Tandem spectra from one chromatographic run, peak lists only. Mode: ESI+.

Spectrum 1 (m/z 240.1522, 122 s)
86.096 (999), 87.099 (131), 93.045 (41), 95.058 (41), 96.081 (40), 109.063 (34), 110.069 (868), 111.070 (65), 122.073 (48), 123.052 (34), 129.049 (41), 129.101 (34), 134.057 (47), 138.065 (47), 141.102 (66), 146.063 (46), 148.098 (38), 156.077 (134), 166.061 (566), 167.057 (37), 178.138 (48), 183.120 (34), 185.129 (36), 197.102 (55), 197.126 (38), 200.051 (47), 207.134 (36), 217.150 (136), 223.155 (176), 225.112 (41), 227.163 (36), 229.154 (99), 233.142 (52), 234.124 (145), 235.121 (245), 236.121 (65)

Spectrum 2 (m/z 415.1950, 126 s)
76.038 (59), 84.079 (21), 86.095 (34), 91.053 (82), 110.072 (37), 112.086 (28), 115.084 (19), 119.049 (69), 129.100 (18), 136.075 (999), 137.078 (89), 138.066 (17), 157.095 (60), 180.068 (15), 185.093 (33), 209.104 (31), 213.123 (41), 222.075 (31), 227.113 (289), 228.116 (38), 233.131 (19), 239.101 (101), 240.106 (23), 244.140 (140), 245.143 (21), 273.144 (31), 282.149 (65), 287.143 (31), 296.152 (42), 354.671 (17), 355.173 (27), 363.682 (42), 364.182 (21), 379.204 (44), 407.204 (167), 408.208 (26)

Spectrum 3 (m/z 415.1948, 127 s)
76.038 (46), 84.081 (47), 86.094 (37), 91.053 (123), 110.070 (95), 112.087 (21), 115.087 (25), 119.048 (115), 129.102 (34), 136.075 (999), 137.079 (102), 138.065 (21), 157.097 (42), 185.090 (59), 192.073 (21), 209.104 (70), 214.127 (18), 222.076 (29), 227.114 (343), 228.117 (43), 229.125 (24), 239.100 (102), 240.106 (23), 244.139 (175), 273.145 (56), 282.154 (30), 287.142 (22), 296.148 (56), 338.846 (34), 354.677 (49), 355.166 (20), 363.680 (23), 364.181 (32), 379.207 (45), 407.205 (138), 408.212 (18)

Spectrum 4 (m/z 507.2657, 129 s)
83.059 (23), 84.080 (111), 93.043 (18), 104.051 (21), 110.070 (529), 111.073 (38), 120.081 (35), 129.101 (141), 130.085 (39), 138.066 (23), 147.112 (82), 155.092 (32), 168.114 (21), 181.133 (20), 217.134 (32), 226.155 (41), 240.132 (31), 244.165 (388), 245.168 (51), 248.150 (42), 249.133 (22), 266.160 (109), 312.151 (25), 360.682 (25), 371.689 (39), 377.192 (54), 385.687 (30), 386.182 (19), 395.204 (55), 420.216 (38), 434.212 (39), 438.735 (33), 488.287 (31), 498.258 (20), 498.761 (19), 507.266 (999)

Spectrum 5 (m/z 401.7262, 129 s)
84.044 (50), 84.080 (491), 85.083 (33), 101.070 (22), 101.106 (40), 115.086 (48), 119.049 (21), 129.101 (210), 130.049 (163), 136.075 (271), 147.076 (335), 155.117 (54), 172.145 (36), 181.133 (100), 182.129 (56), 183.112 (37), 183.149 (67), 197.127 (21), 200.140 (59), 219.148 (24), 226.119 (22), 227.102 (164), 233.129 (91), 244.129 (999), 245.132 (110), 247.144 (41), 261.124 (114), 264.170 (31), 266.167 (33), 271.213 (33), 281.197 (99), 282.183 (46), 299.208 (274), 300.211 (39), 396.261 (110), 397.264 (21)

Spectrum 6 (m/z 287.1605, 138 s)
82.065 (12), 84.080 (14), 86.095 (12), 97.076 (12), 98.058 (21), 99.091 (15), 110.070 (14), 111.091 (14), 112.086 (164), 113.070 (54), 115.085 (19), 116.070 (999), 117.072 (43), 120.079 (145), 121.081 (11), 124.086 (13), 127.086 (152), 129.111 (13), 139.094 (12), 140.081 (32), 142.097 (359), 152.080 (20), 154.096 (16), 155.080 (79), 156.093 (52), 157.107 (53), 169.108 (141), 170.109 (19), 186.134 (241), 187.136 (17), 197.102 (69), 214.129 (736), 215.131 (48), 217.133 (30), 263.142 (14), 283.189 (13)

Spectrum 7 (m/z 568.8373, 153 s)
84.043 (15), 84.081 (44), 86.095 (72), 101.070 (18), 102.054 (19), 115.085 (43), 120.082 (15), 129.064 (16), 129.101 (92), 133.059 (27), 136.075 (13), 183.148 (25), 185.090 (13), 197.129 (38), 198.124 (80), 199.110 (13), 213.087 (87), 214.154 (19), 215.139 (23), 225.123 (13), 226.118 (254), 227.118 (31), 228.170 (25), 230.113 (999), 231.115 (117), 232.115 (16), 242.151 (14), 243.134 (20), 244.131 (18), 329.183 (30), 339.202 (75), 348.209 (14), 371.193 (13), 454.285 (18), 468.245 (51), 469.247 (20)

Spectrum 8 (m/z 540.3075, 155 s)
84.043 (32), 86.095 (214), 98.060 (28), 119.082 (23), 126.054 (54), 126.091 (30), 138.091 (30), 141.101 (98), 155.117 (185), 156.120 (20), 167.118 (37), 183.113 (102), 183.150 (167), 184.153 (20), 195.112 (58), 200.139 (638), 201.142 (74), 211.146 (97), 215.139 (999), 216.142 (97), 217.139 (21), 228.134 (166), 229.137 (25), 230.112 (34), 294.182 (54), 308.195 (84), 312.190 (43), 316.187 (87), 319.678 (22), 325.186 (22), 391.235 (38), 409.241 (56), 417.739 (89), 418.240 (37), 418.740 (26), 537.302 (56)

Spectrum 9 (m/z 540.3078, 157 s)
84.043 (27), 86.095 (198), 98.059 (38), 120.079 (30), 126.054 (47), 126.090 (27), 141.101 (71), 155.117 (121), 167.117 (36), 183.113 (71), 183.149 (119), 195.111 (67), 200.139 (599), 201.139 (69), 211.144 (72), 215.139 (999), 216.143 (103), 217.137 (24), 228.134 (167), 229.151 (39), 230.113 (39), 244.131 (26), 245.128 (33), 294.182 (37), 308.197 (88), 312.190 (35), 316.185 (78), 325.185 (28), 331.160 (24), 391.235 (39), 409.245 (62), 417.741 (118), 418.239 (66), 426.271 (22), 427.250 (27), 537.306 (70)

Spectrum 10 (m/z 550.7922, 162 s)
86.095 (23), 116.070 (22), 119.047 (19), 120.079 (40), 127.085 (51), 133.061 (62), 136.075 (291), 137.077 (20), 155.081 (187), 156.084 (12), 183.149 (106), 184.153 (12), 213.087 (98), 217.133 (122), 218.137 (19), 230.113 (999), 231.115 (100), 233.128 (17), 235.144 (166), 236.147 (24), 240.171 (31), 245.128 (93), 246.130 (12), 252.135 (46), 263.138 (85), 264.141 (14), 302.150 (14), 337.223 (141), 338.225 (29), 360.191 (38), 365.218 (198), 366.221 (39), 399.202 (38), 464.286 (12), 507.259 (19), 512.286 (15)

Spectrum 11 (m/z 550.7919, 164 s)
86.095 (26), 116.069 (31), 119.047 (15), 120.080 (46), 127.086 (56), 133.059 (33), 136.075 (273), 137.078 (28), 155.081 (169), 156.083 (18), 183.148 (99), 213.087 (100), 214.092 (12), 217.134 (136), 218.136 (21), 230.113 (999), 231.115 (106), 233.125 (15), 235.143 (149), 236.148 (24), 240.171 (31), 245.128 (92), 246.131 (16), 252.134 (42), 263.139 (72), 264.142 (13), 302.150 (13), 337.223 (139), 338.224 (17), 342.183 (13), 360.192 (42), 365.218 (188), 366.219 (43), 399.202 (34), 507.261 (13), 512.285 (14)

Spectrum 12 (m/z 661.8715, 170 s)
84.044 (75), 86.096 (136), 101.069 (70), 116.069 (34), 120.080 (107), 126.052 (29), 169.132 (58), 171.112 (77), 181.098 (39), 183.149 (40), 195.113 (42), 197.128 (104), 199.107 (118), 217.133 (70), 229.155 (53), 230.112 (45), 244.126 (51), 245.113 (999), 246.117 (137), 280.168 (34), 296.198 (36), 298.175 (146), 299.186 (28), 342.181 (65), 345.712 (51), 355.159 (34), 356.144 (34), 397.244 (124), 398.250 (32), 427.275 (39), 455.267 (58), 476.289 (34), 496.313 (179), 497.316 (47), 583.325 (151), 584.326 (56)

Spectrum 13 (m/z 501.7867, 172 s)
86.095 (545), 87.098 (40), 116.068 (52), 119.047 (61), 120.079 (228), 127.087 (214), 132.080 (36), 136.075 (595), 137.077 (70), 155.080 (270), 156.084 (32), 183.146 (77), 185.101 (32), 185.164 (557), 186.169 (50), 213.159 (323), 214.164 (62), 217.133 (369), 218.134 (74), 229.155 (999), 230.158 (107), 233.131 (59), 235.148 (40), 245.127 (231), 246.127 (33), 261.124 (92), 286.176 (209), 376.221 (95), 380.204 (34), 383.231 (472), 384.232 (121), 399.202 (194), 400.210 (41), 408.190 (79), 473.273 (37), 484.239 (36)

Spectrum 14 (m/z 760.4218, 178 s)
86.094 (38), 147.075 (76), 180.102 (265), 181.104 (54), 182.117 (88), 183.148 (72), 194.119 (99), 196.168 (46), 197.129 (40), 199.108 (42), 208.069 (49), 215.134 (48), 217.135 (36), 227.100 (35), 229.155 (204), 230.113 (38), 237.195 (47), 244.129 (999), 245.127 (150), 263.140 (48), 265.190 (220), 266.193 (60), 293.185 (464), 294.190 (82), 321.183 (122), 322.186 (41), 344.181 (98), 383.226 (36), 418.231 (73), 455.217 (36), 517.299 (185), 518.305 (61), 527.289 (46), 588.305 (38), 758.401 (68), 760.427 (98)

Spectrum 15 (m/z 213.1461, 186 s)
83.049 (32), 86.097 (30), 97.062 (23), 115.092 (17), 117.065 (18), 124.096 (33), 140.046 (22), 144.002 (24), 154.069 (18), 156.083 (27), 165.077 (24), 166.124 (31), 167.055 (15), 167.958 (18), 170.093 (17), 211.138 (37), 213.144 (999)

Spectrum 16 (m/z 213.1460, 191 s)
80.047 (26), 86.098 (49), 87.097 (34), 95.078 (75), 110.070 (40), 118.063 (36), 124.059 (28), 140.061 (34), 143.084 (29), 149.106 (24), 167.146 (20), 168.104 (21), 183.152 (21), 189.077 (20), 190.006 (20), 195.129 (28), 204.034 (26), 213.146 (999)

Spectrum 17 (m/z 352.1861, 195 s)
84.044 (20), 86.094 (34), 96.081 (22), 116.069 (96), 123.055 (23), 124.058 (25), 124.080 (20), 132.101 (29), 138.056 (28), 140.072 (20), 152.067 (23), 152.098 (21), 161.103 (31), 165.071 (23), 165.095 (29), 167.117 (41), 173.071 (41), 178.124 (20), 179.118 (381), 194.118 (110), 206.070 (29), 207.109 (25), 230.117 (19), 233.133 (20), 235.107 (999), 235.181 (19), 236.110 (106), 249.164 (23), 279.206 (44), 303.041 (20), 307.198 (68), 309.136 (26), 323.150 (25), 349.201 (24), 350.179 (21), 352.187 (445)

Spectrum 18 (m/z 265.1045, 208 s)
108.061 (70), 120.087 (110), 122.090 (87), 127.120 (80), 135.036 (97), 137.076 (63), 141.982 (94), 151.118 (47), 154.068 (74), 157.067 (90), 158.992 (84), 162.133 (87), 167.081 (120), 176.107 (70), 199.044 (50), 210.110 (74), 223.067 (53), 232.106 (117), 237.119 (94), 241.046 (120), 241.103 (97), 244.169 (50), 250.126 (90), 251.137 (110), 255.197 (47), 256.119 (40), 263.097 (77), 265.107 (999)

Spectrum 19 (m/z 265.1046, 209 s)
85.063 (96), 100.072 (77), 116.091 (80), 120.091 (53), 129.101 (56), 137.083 (56), 148.098 (51), 161.098 (80), 163.028 (83), 166.070 (56), 167.069 (61), 184.090 (72), 185.071 (85), 210.117 (51), 219.127 (53), 221.918 (43), 222.110 (40), 234.031 (48), 235.822 (75), 237.100 (35), 238.127 (115), 240.933 (80), 243.040 (40), 246.867 (43), 250.127 (88), 260.110 (32), 265.104 (999)

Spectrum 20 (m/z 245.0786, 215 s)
79.050 (42), 91.052 (60), 97.064 (76), 98.058 (163), 103.053 (31), 118.083 (141), 120.079 (563), 130.057 (58), 132.078 (47), 138.101 (69), 152.984 (63), 154.078 (183), 155.017 (60), 161.072 (60), 163.149 (63), 165.210 (72), 172.133 (87), 175.085 (42), 176.105 (76), 207.027 (36), 217.129 (103), 223.144 (42), 227.904 (29), 232.049 (112), 245.080 (999)

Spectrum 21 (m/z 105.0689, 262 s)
99.521 (136), 103.053 (136), 105.068 (999)

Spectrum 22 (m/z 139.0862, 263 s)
96.090 (132), 99.948 (136), 109.078 (95), 121.079 (82), 139.084 (999)

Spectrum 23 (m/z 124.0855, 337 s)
79.038 (63), 80.060 (68), 83.053 (60), 106.074 (133), 113.957 (68), 115.958 (40), 124.086 (999)

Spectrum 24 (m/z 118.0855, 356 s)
76.935 (137), 94.942 (121), 97.007 (54), 98.019 (28), 118.084 (999)

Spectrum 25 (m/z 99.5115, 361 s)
78.990 (82), 88.002 (132), 97.010 (999), 98.007 (124)

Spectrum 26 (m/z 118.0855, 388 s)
74.937 (56), 76.933 (147), 93.945 (61), 94.942 (318), 96.985 (59), 118.083 (999)

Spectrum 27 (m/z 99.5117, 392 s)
74.937 (82), 88.002 (571), 88.025 (190), 97.008 (999), 97.027 (143)

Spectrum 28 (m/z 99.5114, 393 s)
88.007 (218), 96.064 (66), 97.009 (999), 97.772 (60), 99.511 (294)

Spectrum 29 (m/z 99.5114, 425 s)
88.008 (500), 92.948 (173), 94.953 (185), 96.010 (173), 96.908 (130), 97.009 (999), 97.044 (111), 98.004 (179)

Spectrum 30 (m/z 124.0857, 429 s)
79.054 (39), 102.951 (42), 106.071 (132), 115.927 (25), 115.960 (44), 116.973 (42), 121.964 (42), 124.084 (999)

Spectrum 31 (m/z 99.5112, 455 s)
88.502 (99), 89.005 (199), 89.471 (194), 91.257 (89), 97.010 (999), 99.513 (277)

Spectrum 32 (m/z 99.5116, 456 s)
88.003 (105), 97.010 (999), 99.511 (109)

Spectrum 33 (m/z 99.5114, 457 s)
74.951 (94), 86.506 (45), 88.004 (239), 97.009 (999), 97.505 (107)

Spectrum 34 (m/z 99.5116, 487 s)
87.999 (316), 96.011 (271), 96.991 (361), 97.008 (999), 98.006 (213)

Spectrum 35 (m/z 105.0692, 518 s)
79.037 (55), 79.053 (172), 105.068 (999)

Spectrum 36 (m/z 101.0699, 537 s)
100.074 (85), 101.069 (999), 101.106 (55)

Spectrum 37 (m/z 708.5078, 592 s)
251.046 (64), 327.077 (145), 328.080 (34), 363.172 (17), 383.140 (92), 384.144 (24), 439.202 (222), 440.205 (56), 441.209 (12), 495.264 (370), 496.268 (110), 497.273 (22), 551.329 (98), 552.330 (42), 607.389 (246), 608.393 (120), 609.394 (16), 663.454 (999), 664.456 (462), 665.461 (78), 708.511 (77)

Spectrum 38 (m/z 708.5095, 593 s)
147.114 (10), 251.045 (51), 327.077 (136), 328.080 (31), 383.138 (74), 384.141 (17), 439.201 (196), 440.205 (51), 441.206 (12), 495.264 (366), 496.267 (118), 497.269 (17), 551.325 (107), 552.334 (27), 607.389 (272), 608.393 (92), 609.396 (17), 663.452 (999), 664.456 (439), 665.461 (99), 666.458 (13), 708.507 (88)

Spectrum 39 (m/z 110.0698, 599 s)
89.007 (113), 108.514 (158), 110.071 (999)

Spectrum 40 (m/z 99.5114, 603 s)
78.999 (27), 87.003 (53), 88.003 (306), 89.002 (33), 89.965 (11), 90.958 (14), 91.054 (20), 94.942 (28), 96.008 (64), 97.008 (999), 98.005 (121)

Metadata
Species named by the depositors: Escherichia coli
MS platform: maXis 4G
Preparation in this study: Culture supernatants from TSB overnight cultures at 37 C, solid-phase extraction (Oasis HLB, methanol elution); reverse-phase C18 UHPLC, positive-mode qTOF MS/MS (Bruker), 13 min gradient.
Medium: tryptic soy broth
Material: culture supernatant
Extract: solid-phase extraction, methanol eluate
Title: AMG Bloom Attack
MassIVE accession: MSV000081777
